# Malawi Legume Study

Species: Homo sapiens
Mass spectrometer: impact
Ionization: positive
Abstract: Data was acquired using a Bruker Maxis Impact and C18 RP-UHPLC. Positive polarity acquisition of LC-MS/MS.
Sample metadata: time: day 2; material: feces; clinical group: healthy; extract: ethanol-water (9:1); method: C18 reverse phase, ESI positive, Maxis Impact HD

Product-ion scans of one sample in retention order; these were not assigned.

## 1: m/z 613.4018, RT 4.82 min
[141.018, 240],[203.181, 123],[269.100, 123],[365.319, 159],[383.280, 107],
[383.329, 999],[384.328, 165],[401.343, 147],[419.357, 139],[431.244, 97],
[511.208, 214],[529.201, 93],[559.367, 111],[577.372, 283]

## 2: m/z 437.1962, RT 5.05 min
[195.095, 60],[236.089, 49],[241.051, 56],[296.973, 60],[297.983, 49],
[302.090, 62],[303.118, 60],[309.961, 51],[340.092, 49],[379.925, 64],
[396.240, 49],[396.985, 49],[417.015, 52],[437.192, 999]

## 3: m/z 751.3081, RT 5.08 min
[437.193, 999],[438.197, 265],[439.203, 122],[687.615, 46]

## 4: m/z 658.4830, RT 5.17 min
[115.077, 78],[117.093, 738],[175.131, 999],[176.138, 108],[233.177, 312],
[252.128, 83],[291.210, 202],[299.140, 102],[300.142, 78],[304.982, 113],
[341.889, 86],[349.263, 199],[422.857, 100],[617.055, 92]

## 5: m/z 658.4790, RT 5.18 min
[117.092, 999],[172.952, 104],[175.130, 512],[176.136, 110],[233.172, 265],
[291.220, 357],[299.136, 155],[369.149, 101],[373.146, 87],[428.989, 110],
[493.282, 98],[536.242, 113],[616.741, 90],[627.039, 115]

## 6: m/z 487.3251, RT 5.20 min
[161.003, 70],[162.113, 371],[193.014, 65],[289.189, 81],[350.741, 72],
[354.187, 68],[379.750, 57],[417.239, 85],[428.138, 57],[445.273, 68],
[467.269, 94],[469.112, 65],[485.270, 179],[487.324, 999]

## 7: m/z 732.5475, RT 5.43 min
[117.092, 410],[121.132, 379],[159.077, 326],[162.055, 315],[169.008, 284],
[184.074, 368],[273.075, 242],[282.031, 326],[338.092, 315],[350.265, 231],
[407.299, 231],[423.018, 284],[724.906, 315],[732.545, 999]

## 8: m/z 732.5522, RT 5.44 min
[117.097, 200],[175.134, 503],[220.967, 276],[226.087, 220],[226.115, 172],
[243.957, 179],[249.083, 172],[296.861, 234],[299.027, 172],[547.313, 179],
[592.970, 220],[605.132, 193],[730.506, 179],[732.543, 999]

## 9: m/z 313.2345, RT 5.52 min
[105.034, 73],[146.071, 64],[147.080, 88],[149.058, 665],[150.060, 53],
[167.091, 103],[209.082, 76],[224.898, 67],[224.971, 76],[263.039, 64],
[272.001, 88],[286.912, 62],[304.675, 62],[313.237, 999]

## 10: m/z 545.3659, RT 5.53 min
[84.956, 73],[162.115, 96],[173.088, 82],[190.095, 71],[203.175, 90],
[214.874, 71],[304.747, 71],[389.199, 79],[485.180, 79],[489.759, 71],
[503.319, 150],[504.512, 87],[510.979, 79],[545.371, 999]

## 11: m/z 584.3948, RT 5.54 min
[194.116, 639],[225.166, 205],[293.227, 150],[310.260, 164],[337.256, 207],
[530.368, 999],[531.369, 232],[532.365, 197],[548.372, 309],[549.380, 240],
[566.389, 319],[567.388, 177],[568.391, 166],[584.392, 306]

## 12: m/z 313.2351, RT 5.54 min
[86.100, 41],[104.064, 55],[116.003, 36],[149.061, 251],[193.158, 46],
[243.059, 46],[244.930, 36],[250.116, 46],[280.001, 48],[295.232, 45],
[300.262, 52],[302.688, 59],[305.174, 41],[313.236, 999]

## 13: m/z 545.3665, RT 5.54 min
[240.972, 100],[261.043, 79],[304.113, 94],[337.107, 79],[344.174, 82],
[371.166, 76],[401.136, 79],[438.186, 82],[485.242, 85],[499.173, 97],
[503.336, 100],[520.395, 106],[539.090, 88],[545.366, 999]

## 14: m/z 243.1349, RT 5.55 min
[103.051, 55],[116.967, 79],[122.068, 89],[193.018, 73],[200.952, 86],
[202.107, 64],[243.136, 999]

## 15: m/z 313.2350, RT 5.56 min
[85.030, 62],[90.944, 64],[99.118, 57],[105.047, 55],[119.086, 73],
[149.061, 407],[214.029, 87],[234.849, 55],[235.113, 91],[247.027, 73],
[253.145, 55],[306.891, 62],[311.177, 59],[313.235, 999]

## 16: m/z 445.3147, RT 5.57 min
[107.086, 56],[161.078, 59],[226.119, 61],[237.974, 65],[345.858, 65],
[378.154, 65],[402.020, 56],[415.229, 54],[424.817, 54],[426.324, 54],
[429.270, 85],[430.928, 65],[443.330, 59],[445.314, 999]

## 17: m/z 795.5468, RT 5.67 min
[86.094, 35],[160.972, 42],[176.130, 40],[268.997, 37],[387.123, 33],
[394.190, 35],[473.061, 42],[501.003, 40],[516.234, 34],[522.980, 33],
[548.823, 42],[631.509, 34],[687.854, 42],[795.540, 999]

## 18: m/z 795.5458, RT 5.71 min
[142.938, 26],[176.133, 13],[204.079, 11],[217.115, 12],[233.173, 11],
[272.250, 11],[323.042, 11],[528.291, 12],[599.382, 14],[642.179, 11],
[657.172, 11],[729.929, 17],[793.368, 12],[795.546, 999]

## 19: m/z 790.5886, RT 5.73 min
[118.099, 583],[184.077, 749],[185.069, 444],[216.982, 389],[291.216, 375],
[357.194, 389],[432.178, 347],[674.965, 389],[698.964, 458],[709.914, 347],
[727.304, 444],[759.937, 416],[788.414, 389],[790.585, 999]

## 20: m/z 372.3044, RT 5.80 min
[75.048, 27],[80.952, 28],[85.031, 215],[85.103, 29],[144.105, 26],
[245.942, 25],[261.741, 40],[301.305, 28],[313.238, 49],[347.991, 26],
[355.259, 45],[370.209, 31],[370.303, 32],[372.308, 999]

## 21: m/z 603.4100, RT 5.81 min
[126.056, 86],[144.101, 62],[159.121, 62],[209.026, 71],[263.087, 62],
[317.119, 62],[326.986, 62],[341.311, 188],[342.299, 76],[429.968, 62],
[479.377, 62],[555.251, 105],[557.294, 86],[603.408, 999]

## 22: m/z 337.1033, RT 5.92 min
[157.015, 32],[177.010, 44],[186.090, 23],[240.064, 29],[245.116, 40],
[255.057, 31],[260.742, 20],[262.948, 24],[286.960, 26],[299.167, 31],
[317.173, 22],[317.927, 21],[330.952, 40],[337.104, 999]

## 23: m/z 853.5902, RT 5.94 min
[99.987, 31],[146.033, 32],[291.225, 43],[308.938, 36],[319.122, 32],
[500.133, 31],[587.042, 35],[741.103, 31],[743.633, 31],[754.906, 33],
[789.101, 32],[837.003, 37],[849.665, 39],[853.582, 999]

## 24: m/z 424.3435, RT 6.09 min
[83.089, 111],[85.028, 207],[109.099, 89],[127.118, 95],[137.137, 105],
[164.979, 89],[213.125, 127],[239.125, 108],[248.256, 111],[265.258, 127],
[316.970, 89],[318.079, 118],[417.250, 102],[424.338, 999]

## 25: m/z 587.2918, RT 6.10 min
[180.103, 246],[181.109, 91],[299.091, 68],[299.138, 999],[300.144, 165],
[301.157, 615],[302.154, 238],[327.299, 79],[343.169, 327],[385.184, 72],
[464.221, 210],[466.233, 70],[466.257, 70],[558.883, 76]

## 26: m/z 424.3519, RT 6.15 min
[85.030, 999],[85.067, 163],[145.009, 183],[209.051, 176],[237.112, 163],
[239.126, 170],[315.043, 196],[383.013, 170],[385.229, 170],[385.724, 176],
[392.065, 268],[414.319, 209],[421.288, 170],[422.331, 222]

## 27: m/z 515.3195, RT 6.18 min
[87.100, 87],[104.104, 99],[142.026, 147],[146.992, 84],[158.081, 162],
[215.118, 75],[266.970, 90],[339.218, 84],[341.103, 96],[396.173, 78],
[424.782, 78],[459.250, 501],[485.236, 81],[515.321, 999]

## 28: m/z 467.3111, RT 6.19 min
[147.117, 59],[157.016, 68],[157.104, 70],[173.080, 66],[184.072, 52],
[271.274, 59],[287.966, 59],[291.117, 72],[304.995, 68],[366.107, 68],
[380.871, 59],[439.495, 57],[464.803, 63],[467.309, 999]

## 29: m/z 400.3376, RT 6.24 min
[82.946, 143],[85.030, 999],[85.084, 120],[118.089, 245],[144.106, 129],
[145.024, 138],[164.073, 147],[224.957, 125],[246.732, 143],[339.254, 169],
[341.105, 125],[360.879, 147],[382.341, 214],[398.325, 339]

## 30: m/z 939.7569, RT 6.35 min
[321.211, 60],[339.222, 303],[340.226, 45],[345.238, 199],[357.232, 373],
[358.235, 78],[375.243, 197],[639.490, 999],[640.493, 384],[641.495, 78]

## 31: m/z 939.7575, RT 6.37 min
[321.211, 71],[339.222, 338],[340.222, 59],[345.238, 146],[357.232, 418],
[358.238, 81],[375.243, 192],[376.245, 45],[639.489, 999],[640.493, 383],
[641.495, 98]

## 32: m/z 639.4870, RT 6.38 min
[321.210, 114],[337.102, 33],[339.221, 694],[340.224, 174],[341.228, 34],
[357.232, 706],[358.234, 137],[375.243, 281],[376.247, 64],[639.490, 999]

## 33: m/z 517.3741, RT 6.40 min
[85.030, 69],[120.065, 80],[227.118, 69],[284.921, 98],[321.908, 138],
[323.042, 89],[345.773, 72],[357.223, 103],[369.146, 66],[375.259, 95],
[471.060, 98],[473.065, 89],[473.189, 83],[517.374, 999]

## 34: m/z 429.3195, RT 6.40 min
[83.050, 49],[85.018, 47],[102.968, 60],[138.992, 56],[213.112, 49],
[289.071, 53],[339.221, 55],[340.223, 55],[345.234, 100],[358.233, 92],
[398.922, 62],[426.357, 66],[427.368, 198],[429.320, 999]

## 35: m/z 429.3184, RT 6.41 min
[81.034, 56],[85.031, 56],[129.083, 50],[134.028, 62],[162.114, 58],
[165.093, 69],[303.186, 52],[358.237, 134],[404.246, 56],[419.247, 54],
[426.374, 88],[427.311, 136],[427.360, 179],[429.322, 999]

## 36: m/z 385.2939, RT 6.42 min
[108.092, 82],[136.074, 88],[145.102, 88],[164.094, 112],[178.121, 82],
[183.982, 77],[184.089, 97],[195.072, 127],[197.001, 82],[210.144, 91],
[339.224, 183],[354.009, 82],[357.222, 144],[385.290, 999]

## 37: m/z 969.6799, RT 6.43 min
[204.087, 48],[338.083, 52],[375.779, 42],[455.011, 42],[507.204, 44],
[569.332, 46],[691.044, 48],[802.031, 48],[824.074, 54],[838.012, 83],
[905.024, 50],[940.005, 46],[965.707, 54],[969.679, 999]

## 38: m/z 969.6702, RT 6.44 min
[117.094, 42],[214.166, 60],[322.104, 44],[343.213, 64],[345.232, 42],
[349.273, 44],[359.130, 53],[434.180, 46],[465.251, 44],[687.438, 51],
[706.936, 46],[831.025, 53],[965.265, 47],[969.661, 999]

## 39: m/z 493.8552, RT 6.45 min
[104.106, 212],[143.057, 172],[181.103, 153],[184.075, 999],[202.042, 133],
[215.143, 148],[313.261, 217],[353.316, 167],[402.261, 157],[438.156, 157],
[463.499, 212],[491.221, 187],[492.290, 221],[492.331, 162]

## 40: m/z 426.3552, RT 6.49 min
[85.030, 370],[86.033, 115],[93.028, 73],[109.101, 113],[124.111, 67],
[145.106, 69],[165.091, 106],[170.903, 76],[339.216, 71],[358.954, 67],
[370.264, 64],[424.304, 80],[424.343, 324],[426.361, 999]

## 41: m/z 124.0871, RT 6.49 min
[123.106, 57],[124.029, 35],[124.067, 75],[124.087, 999]

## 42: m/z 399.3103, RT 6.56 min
[85.029, 286],[125.021, 34],[215.030, 42],[242.238, 55],[285.051, 36],
[286.880, 57],[321.238, 36],[323.194, 78],[342.227, 44],[342.278, 34],
[365.282, 34],[380.308, 37],[397.183, 39],[399.310, 999]

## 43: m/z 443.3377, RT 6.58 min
[101.063, 38],[136.075, 109],[140.062, 38],[155.005, 53],[164.817, 53],
[165.055, 62],[182.085, 122],[229.055, 50],[232.114, 55],[264.971, 53],
[386.895, 82],[398.297, 40],[423.291, 40],[443.336, 999]

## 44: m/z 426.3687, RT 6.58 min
[85.031, 999],[121.097, 150],[144.100, 144],[185.074, 150],[189.168, 156],
[195.145, 215],[207.110, 167],[224.253, 161],[279.146, 167],[356.247, 161],
[367.278, 233],[369.195, 185],[386.032, 167],[424.345, 676]

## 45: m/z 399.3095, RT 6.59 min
[85.030, 225],[86.032, 33],[144.099, 33],[203.122, 32],[209.042, 54],
[264.270, 32],[274.046, 59],[311.080, 48],[319.030, 47],[334.958, 34],
[341.263, 47],[357.036, 53],[369.362, 37],[399.306, 999]

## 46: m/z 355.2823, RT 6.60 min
[107.053, 52],[117.075, 57],[132.987, 37],[188.927, 41],[212.143, 55],
[220.928, 90],[230.143, 37],[238.253, 37],[281.263, 76],[319.225, 59],
[336.137, 39],[337.289, 44],[353.192, 33],[355.279, 999]

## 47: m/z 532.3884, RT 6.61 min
[154.933, 141],[158.119, 201],[163.148, 110],[214.110, 131],[231.038, 156],
[331.223, 105],[344.001, 146],[360.750, 141],[427.186, 161],[470.541, 105],
[472.994, 116],[495.165, 120],[513.155, 201],[532.392, 999]

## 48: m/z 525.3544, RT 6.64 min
[106.050, 118],[117.090, 83],[173.020, 70],[184.076, 118],[190.240, 96],
[341.304, 430],[343.314, 81],[354.302, 156],[384.457, 78],[421.224, 96],
[421.256, 75],[508.308, 75],[522.348, 103],[525.354, 999]

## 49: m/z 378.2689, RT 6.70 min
[133.085, 741],[151.096, 902],[153.006, 709],[195.009, 934],[195.103, 934],
[195.119, 999],[195.967, 612],[237.144, 870],[301.272, 612],[317.177, 773],
[321.218, 548],[340.791, 580],[376.251, 741],[378.270, 548]

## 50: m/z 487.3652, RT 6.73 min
[111.088, 23],[138.043, 27],[159.081, 18],[162.117, 101],[163.111, 24],
[172.010, 25],[300.258, 20],[313.277, 31],[424.681, 29],[459.472, 35],
[466.283, 19],[484.245, 26],[485.273, 25],[487.361, 999]

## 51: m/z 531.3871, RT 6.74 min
[147.118, 20],[164.010, 57],[179.085, 27],[198.974, 18],[261.072, 22],
[303.192, 18],[344.241, 20],[371.042, 20],[395.250, 20],[434.832, 21],
[453.261, 18],[459.331, 19],[513.004, 17],[531.385, 999]

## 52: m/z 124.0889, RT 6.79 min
[83.061, 47],[116.970, 40],[124.088, 999]

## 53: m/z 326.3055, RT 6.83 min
[82.945, 37],[95.015, 90],[97.064, 51],[121.099, 79],[135.120, 93],
[195.103, 39],[265.237, 44],[284.143, 44],[303.194, 58],[308.303, 92],
[309.283, 155],[314.863, 62],[324.134, 42],[326.309, 999]

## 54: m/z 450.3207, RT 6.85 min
[89.027, 91],[117.069, 84],[120.058, 88],[132.008, 84],[161.135, 84],
[166.090, 91],[182.086, 108],[314.266, 98],[360.183, 118],[360.320, 98],
[390.283, 84],[391.106, 88],[448.287, 152],[450.319, 999]

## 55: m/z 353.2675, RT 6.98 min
[77.005, 89],[81.068, 98],[85.031, 78],[121.103, 92],[124.993, 110],
[131.086, 149],[184.079, 188],[256.273, 119],[293.218, 83],[331.307, 122],
[349.318, 149],[351.132, 89],[351.283, 122],[353.269, 999]

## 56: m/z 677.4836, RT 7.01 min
[133.090, 62],[147.119, 60],[180.896, 65],[184.074, 205],[282.283, 115],
[331.168, 55],[352.321, 60],[375.244, 60],[378.238, 62],[536.509, 81],
[538.526, 108],[674.536, 69],[675.150, 58],[677.481, 999]

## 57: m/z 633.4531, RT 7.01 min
[131.093, 42],[251.918, 45],[274.093, 47],[304.897, 81],[373.217, 40],
[390.154, 42],[425.228, 51],[467.245, 53],[495.430, 47],[495.501, 60],
[531.184, 45],[592.065, 111],[631.346, 98],[633.457, 999]

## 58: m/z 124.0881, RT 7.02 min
[79.048, 46],[84.046, 35],[99.949, 31],[107.063, 48],[124.088, 999]

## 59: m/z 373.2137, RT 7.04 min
[80.948, 63],[119.086, 55],[123.115, 79],[136.045, 60],[149.065, 68],
[172.086, 66],[177.047, 55],[200.150, 58],[201.130, 73],[268.267, 87],
[284.126, 71],[325.219, 100],[371.197, 123],[373.210, 999]

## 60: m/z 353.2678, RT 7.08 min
[86.097, 55],[121.070, 47],[153.119, 47],[184.072, 144],[188.104, 59],
[264.266, 121],[295.135, 53],[296.160, 47],[299.675, 57],[311.287, 59],
[331.312, 190],[349.321, 59],[351.231, 71],[353.267, 999]
